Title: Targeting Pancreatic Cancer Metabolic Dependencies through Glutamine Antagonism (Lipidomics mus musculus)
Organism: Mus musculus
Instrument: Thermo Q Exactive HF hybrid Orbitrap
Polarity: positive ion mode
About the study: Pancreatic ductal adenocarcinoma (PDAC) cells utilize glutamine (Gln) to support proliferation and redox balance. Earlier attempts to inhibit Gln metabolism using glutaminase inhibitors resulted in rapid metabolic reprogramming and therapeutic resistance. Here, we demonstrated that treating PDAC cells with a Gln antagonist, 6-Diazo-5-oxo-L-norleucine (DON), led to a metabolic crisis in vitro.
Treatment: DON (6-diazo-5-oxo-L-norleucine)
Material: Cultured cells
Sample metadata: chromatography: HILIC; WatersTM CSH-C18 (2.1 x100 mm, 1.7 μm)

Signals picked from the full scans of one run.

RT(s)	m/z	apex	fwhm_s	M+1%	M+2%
856	716.559	1.4e5	7	42	-
856	844.603	1.1e5	8	58	-
856	802.642	9.4e4	5	-	-
856	919.575	7.3e4	5	48	-
856	782.545	5.9e4	5	-	-
856	848.573	3.6e4	5	-	-
856	788.556	2.9e4	10	-	-
856	759.522	2.7e4	11	-	-
856	360.323	2.3e4	21	-	-
856	351.250	1.7e4	18	-	-
856	569.525	1.7e4	16	-	-
856	358.243	1.2e4	9	-	-
857	816.587	1.5e5	5	49	55
857	839.635	8.1e4	11	33	-
857	820.522	7.5e4	5	-	-
857	796.522	5.1e4	7	-	-
857	575.462	4.2e4	11	51	-
857	840.571	3.2e4	5	-	-
857	760.220	1.6e4	8	-	-
859	570.509	7.4e4	5	-	-
859	881.559	5.5e4	5	-	-
859	798.655	5.3e4	7	-	-
859	828.658	3.3e4	8	-	-
859	599.460	2.1e4	7	-	-
860	827.549	1.3e5	7	29	-
860	822.598	9.4e4	7	59	-
860	616.530	5.6e4	4	-	-
860	558.433	3.3e4	31	-	-
860	627.216	1.6e4	10	-	-
861	529.425	1.4e5	4	-	-
861	1072.307	8.0e4	4	-	-
861	1115.333	7.8e4	4	-	-
861	847.547	3.5e4	6	-	-
861	533.403	2.7e4	28	-	-
863	532.411	1.6e5	73	21	-
863	1141.386	1.6e5	6	177	-
863	826.545	1.2e5	7	-	-
863	1073.307	1.1e5	6	-	-
863	844.573	1.1e5	6	-	-
863	702.505	1.1e5	13	34	-
863	850.590	1.1e5	7	48	-
863	596.524	4.8e4	13	46	-
863	1170.366	4.4e4	6	83	-
863	911.524	4.0e4	7	-	-
863	812.581	2.8e4	5	-	-
863	359.240	2.3e4	32	-	-
863	623.365	2.0e4	8	-	-
864	784.620	1.7e5	7	50	-
864	782.096	1.4e5	5	72	-
864	790.632	7.7e4	5	-	-
864	355.331	7.7e4	360	-	-
864	746.242	4.3e4	7	-	-
864	618.410	3.2e4	7	-	-
864	356.291	2.6e4	37	-	-
864	766.553	2.6e4	43	-	-
864	1158.372	2.5e4	7	-	-
864	369.428	2.5e4	47	-	-
864	517.425	2.4e4	60	-	-
864	556.529	2.0e4	68	-	-
864	592.460	1.6e4	10	-	-
864	705.526	1.5e4	14	-	-
866	810.576	1.1e5	7	102	-
866	688.488	8.5e4	11	65	-
866	800.556	8.3e4	7	62	-
866	597.936	6.5e4	5	-	-
866	852.561	5.6e4	5	-	-
866	658.540	5.2e4	4	-	-
866	551.912	4.2e4	29	-	-
866	519.305	1.6e4	8	-	-
867	802.571	8.8e4	7	-	-
867	810.636	8.5e4	7	-	-
867	732.590	7.0e4	5	-	-
867	593.941	2.3e4	11	-	-
868	684.556	1.0e5	6	55	-
868	689.511	6.4e4	6	-	-
868	826.631	4.6e4	8	-	-
868	792.551	3.3e4	14	-	-
868	479.443	1.8e4	12	-	-
868	635.544	1.7e4	15	-	-
870	553.389	1.3e5	85	33	-
870	608.525	8.9e4	7	52	-
870	1266.848	8.5e4	7	-	-
870	831.483	7.5e4	6	-	-
870	613.480	4.6e4	7	-	-
870	564.429	4.5e4	38	-	-
870	860.613	3.8e4	8	-	-
870	740.558	3.1e4	7	-	-
870	800.511	3.1e4	7	-	-
870	614.483	3.0e4	17	-	-
870	601.480	2.7e4	11	-	-
870	501.498	2.4e4	8	-	-
871	796.522	1.4e5	6	-	-
871	834.597	1.1e5	6	-	-
871	800.556	1.0e5	6	-	-
871	618.512	6.4e4	52	-	-
871	758.569	6.3e4	8	-	-
871	512.503	2.7e4	12	-	-
871	534.452	2.7e4	25	-	-
871	548.467	2.3e4	31	-	-
871	908.237	1.5e4	6	-	-
871	431.178	1.2e4	8	-	-
873	772.522	1.5e5	6	38	-
873	499.472	4.9e4	4	-	-
873	521.454	4.8e4	9	-	-
873	857.499	3.8e4	11	-	-
873	599.460	2.8e4	6	-	-
873	622.540	1.6e4	10	-	-
874	649.538	1.0e5	8	46	-
875	455.188	7.0e4	8	-	-
875	644.582	3.2e4	14	-	-
875	492.263	3.1e4	17	-	-
875	668.262	2.5e4	29	-	-
875	474.268	2.5e4	304	-	-
875	399.250	1.8e4	17	-	-
875	615.411	1.7e4	19	-	-
877	563.539	1.4e5	5	42	-
877	784.621	9.8e4	5	-	-
877	754.281	9.6e4	12	61	46
877	742.574	8.7e4	7	49	-
877	525.488	5.7e4	12	45	-
877	1431.094	5.1e4	6	-	-
877	618.546	4.8e4	8	-	-
877	740.265	4.7e4	13	69	54
877	547.469	4.2e4	12	-	-
877	712.234	4.1e4	12	-	-
877	866.595	3.2e4	8	-	-
877	507.477	3.0e4	10	-	-
877	500.322	2.9e4	31	-	-
877	619.516	2.9e4	19	-	-
877	609.545	2.8e4	14	-	-
877	1475.057	2.7e4	9	-	-
877	1478.086	2.4e4	4	-	-
877	669.178	2.3e4	24	-	-
877	686.611	2.0e4	13	-	-
877	708.511	2.0e4	17	-	-
877	351.250	1.9e4	44	-	-
877	435.295	1.5e4	21	-	-
878	523.472	1.7e5	6	-	-
878	589.555	8.6e4	6	-	-
878	429.088	7.4e4	13	-	-
878	798.538	5.2e4	5	-	-
878	673.453	4.1e4	17	-	-
878	859.515	3.2e4	10	80	-
878	666.463	3.1e4	19	-	-
878	700.253	2.6e4	13	-	-
878	455.312	1.7e4	21	-	-
878	547.400	1.7e4	36	-	-
878	390.183	1.5e4	17	-	-
880	826.572	1.7e5	6	68	-
880	872.685	1.5e5	6	-	-
880	868.556	1.4e5	6	48	26
880	522.597	1.4e5	13	49	-
880	796.584	1.1e5	9	61	-
880	355.069	1.0e5	29	-	-
880	921.591	8.3e4	9	53	-
880	826.631	4.5e4	6	-	-
880	886.585	4.3e4	6	-	-
880	767.556	2.3e4	28	-	-
880	603.462	2.3e4	38	-	-
880	799.510	2.1e4	46	-	-
880	714.587	1.8e4	35	-	-
880	526.431	1.7e4	55	-	-
880	369.238	1.6e4	17	-	-
881	605.454	1.2e5	7	36	-
881	634.540	1.1e5	6	-	-
881	864.646	1.0e5	6	46	-
881	918.629	7.4e4	6	54	-
881	639.495	5.6e4	16	-	-
881	823.606	4.3e4	8	-	-
881	980.553	3.2e4	8	-	-
881	429.368	2.3e4	121	-	-
881	615.399	2.3e4	14	-	-
881	716.521	2.2e4	28	-	-
881	521.118	1.9e4	20	-	-
881	388.254	1.8e4	31	-	-
883	660.556	1.2e5	10	60	-
883	567.498	8.0e4	6	-	-
883	665.511	7.8e4	5	-	-
883	892.609	7.7e4	9	55	-
884	820.619	7.7e4	9	52	-
884	551.504	3.1e4	21	-	-
884	674.457	2.4e4	8	-	-
886	782.603	1.4e5	8	41	-
886	786.637	1.4e5	12	53	-
886	631.470	1.1e5	6	-	-
886	533.884	8.1e4	5	-	-
886	593.513	4.2e4	9	54	-
886	572.449	3.6e4	18	-	-
886	675.553	3.1e4	17	-	-
886	867.580	3.1e4	5	-	-
886	691.526	2.1e4	5	-	-
886	905.597	2.0e4	5	-	-
886	395.311	1.6e4	29	-	-
886	520.311	1.5e4	7	-	-
887	1147.326	1.3e5	5	79	62
887	1146.326	1.1e5	4	-	-
887	778.573	9.6e4	8	38	-
887	1187.353	9.2e4	4	103	108
887	700.473	3.4e4	5	-	-
887	613.476	2.9e4	22	-	-
887	357.147	1.8e4	32	-	-
887	533.493	1.7e4	5	-	-
888	822.637	5.4e4	5	70	-
888	776.616	4.1e4	5	-	-
888	849.677	2.2e4	8	-	-
888	1187.746	1.6e4	5	-	-
888	493.459	1.2e4	17	-	-
889	796.620	1.2e5	6	-	-
889	742.575	4.7e4	7	-	-
889	431.178	1.5e4	15	-	-
889	832.240	1.3e4	16	-	-
891	875.510	1.6e5	6	56	-
891	605.550	1.5e5	6	-	-
891	537.165	8.3e4	86	-	-
891	853.529	7.7e4	6	-	-
891	776.557	7.0e4	6	-	-
891	805.636	6.7e4	11	-	-
891	794.566	5.5e4	6	-	-
891	601.519	5.4e4	7	-	-
891	623.501	4.9e4	4	-	-
891	686.449	4.3e4	23	47	-
891	451.412	4.0e4	57	-	-
891	618.545	4.0e4	6	-	-
891	607.210	3.7e4	8	54	-
891	462.361	2.6e4	156	-	-
891	816.548	2.3e4	8	-	-
891	512.504	2.0e4	30	-	-
891	568.530	1.8e4	16	-	-
891	430.088	1.8e4	25	-	-
891	570.457	1.6e4	25	-	-
891	541.320	1.6e4	28	-	-
891	575.475	1.5e4	11	-	-
891	788.642	1.3e4	7	-	-
891	404.308	1.3e4	13	-	-
892	538.161	5.7e4	56	35	-
892	809.650	5.4e4	6	60	-
892	872.637	4.6e4	10	-	-
892	738.541	4.6e4	8	-	-
892	665.263	4.2e4	10	68	-
892	577.479	3.7e4	6	-	-
892	894.624	2.1e4	7	-	-
892	600.519	1.8e4	21	-	-
892	609.593	1.7e4	7	-	-
892	599.460	1.7e4	30	-	-
892	594.243	1.7e4	27	-	-
892	430.433	1.6e4	30	-	-
892	520.436	1.6e4	37	-	-
892	388.342	1.6e4	17	-	-
892	369.428	1.4e4	20	-	-
892	634.453	1.2e4	20	-	-
894	641.511	1.7e5	7	41	9
894	848.653	5.6e4	5	-	-
894	677.583	4.9e4	12	53	-
894	701.569	2.6e4	5	-	-
894	657.486	2.5e4	7	-	-
894	705.525	2.3e4	11	-	-
894	440.127	1.5e4	19	-	-
894	478.178	1.4e4	20	-	-
894	559.517	1.2e4	10	-	-
895	630.567	9.8e4	4	-	-
895	830.648	7.7e4	5	48	-
895	564.535	6.8e4	9	-	-
895	660.557	6.5e4	5	-	-
895	622.588	6.4e4	7	-	-
895	618.582	6.4e4	4	-	-
895	835.665	6.1e4	14	-	-
895	614.545	6.0e4	7	-	-
895	640.564	5.7e4	4	-	-
895	638.608	5.0e4	12	53	-
895	808.666	4.9e4	4	-	-
895	665.512	3.3e4	7	-	-
895	668.619	3.2e4	11	58	-
895	457.461	2.4e4	71	-	-
895	651.211	2.1e4	18	-	-
895	456.192	1.5e4	30	-	-
895	594.545	1.4e4	6	-	-
895	782.575	1.3e4	18	-	-
896	746.606	7.4e4	6	59	-
896	906.628	5.0e4	5	-	-
896	573.485	4.0e4	16	-	-
896	383.263	1.8e4	46	-	-
896	722.526	1.6e4	8	-	-
896	581.343	1.4e4	21	-	-
898	782.650	6.6e4	11	-	-
898	740.556	6.0e4	5	-	-
898	820.619	5.9e4	6	51	-
898	803.659	5.3e4	6	-	-
898	800.554	3.8e4	15	-	-
898	647.501	3.7e4	5	-	-
898	779.574	3.5e4	5	-	-
898	866.663	2.6e4	11	54	-
899	782.606	1.6e5	5	50	19
899	828.647	9.5e4	8	56	-
899	879.580	5.6e4	8	44	-
899	804.588	5.2e4	5	-	-
899	744.590	5.2e4	10	38	-
899	539.503	2.9e4	6	-	-
899	561.485	2.5e4	10	-	-
899	704.522	2.4e4	27	-	-
899	768.589	1.9e4	15	-	-
899	1024.284	1.8e4	7	-	-
899	521.492	1.7e4	8	-	-
899	983.257	1.5e4	8	83	-
899	584.561	1.4e4	8	-	-
900	780.589	1.4e5	5	56	-
900	572.525	5.2e4	6	-	-
900	802.572	4.8e4	6	-	-
900	577.480	3.9e4	7	-	-
900	824.614	3.5e4	6	41	-
900	668.562	2.1e4	5	-	-
900	537.487	2.0e4	13	-	-
900	371.162	1.9e4	30	-	-
900	372.184	1.4e4	27	-	-
900	544.418	1.3e4	10	-	-
901	570.547	1.4e5	4	-	-
901	646.611	1.1e5	4	-	-
901	537.879	8.5e4	5	-	-
901	626.513	6.7e4	4	-	-
901	825.684	4.9e4	5	54	-
901	597.937	3.7e4	6	-	-
901	836.669	3.4e4	10	-	-
901	644.598	1.5e4	8	-	-
901	528.473	1.2e4	10	-	-
903	662.572	8.8e4	7	40	-
903	679.431	7.9e4	10	48	-
903	855.581	6.7e4	8	-	-
903	648.604	3.5e4	8	-	-
903	405.300	1.8e4	44	-	-
903	624.640	1.5e4	13	-	-
903	639.567	1.5e4	12	-	-
904	603.496	1.3e5	7	36	-
904	822.634	1.3e5	13	49	-
904	652.671	1.1e5	7	36	-
904	587.548	1.0e5	8	32	-
904	590.550	4.5e4	5	37	-
904	638.655	2.0e4	26	-	-
904	418.310	1.4e4	21	-	-
904	436.371	1.2e4	16	-	-
905	685.587	1.6e5	4	40	-
905	552.535	1.5e5	5	-	-
905	610.588	1.2e5	5	-	-
905	666.687	7.8e4	8	54	-
905	854.577	5.7e4	7	-	-
905	832.691	3.8e4	9	-	-
905	878.622	3.4e4	8	-	-
905	812.593	3.2e4	7	44	-
905	385.273	3.1e4	12	-	-
905	779.585	1.4e4	5	-	-
905	408.137	1.2e4	8	-	-
907	782.605	1.7e5	5	-	-
907	624.556	1.7e5	7	38	-
907	670.577	1.6e5	5	55	-
907	675.532	1.5e5	5	50	-
907	653.550	1.1e5	5	-	-
907	629.511	1.0e5	7	43	-
907	711.603	8.0e4	5	54	-
907	966.574	4.2e4	7	47	-
907	939.555	3.3e4	5	-	-
907	665.583	3.0e4	9	-	-
907	812.653	2.9e4	16	-	-
907	416.214	1.8e4	23	-	-
907	737.484	1.5e4	12	-	-
907	615.411	1.3e4	16	-	-
908	1262.371	9.9e4	4	82	77
908	1220.345	9.7e4	5	97	97
908	724.516	2.4e4	50	-	-
908	627.492	1.8e4	20	-	-
908	374.326	1.5e4	30	-	-
908	582.545	1.5e4	12	-	-
908	708.511	1.4e4	15	-	-
909	850.671	7.6e4	8	57	-
909	778.572	6.3e4	7	-	-
909	577.519	4.6e4	6	-	-
909	599.501	4.3e4	8	47	-
909	800.554	3.2e4	5	72	-
909	760.584	3.2e4	5	-	-
909	586.465	2.4e4	28	-	-
909	620.597	1.8e4	6	-	-
909	414.269	1.8e4	32	-	-
909	728.603	1.6e4	12	-	-
911	774.538	1.6e5	6	53	-
911	801.684	8.1e4	4	-	-
911	859.516	7.2e4	5	-	-
911	589.493	2.8e4	33	-	-
911	361.234	2.7e4	32	-	-
911	779.660	1.6e4	20	-	-
912	972.734	9.6e4	5	61	-
912	574.517	8.1e4	8	-	-
912	618.546	7.6e4	4	-	-
912	639.640	7.4e4	8	-	-
912	994.716	6.5e4	8	-	-
912	361.273	6.1e4	12	-	-
912	531.440	4.3e4	89	-	-
912	848.650	3.7e4	7	-	-
912	479.443	2.7e4	30	-	-
912	430.088	2.2e4	7	-	-
912	742.281	1.9e4	7	-	-
912	741.266	1.7e4	28	-	-
912	910.661	1.6e4	22	-	-
913	636.556	1.7e5	5	-	-
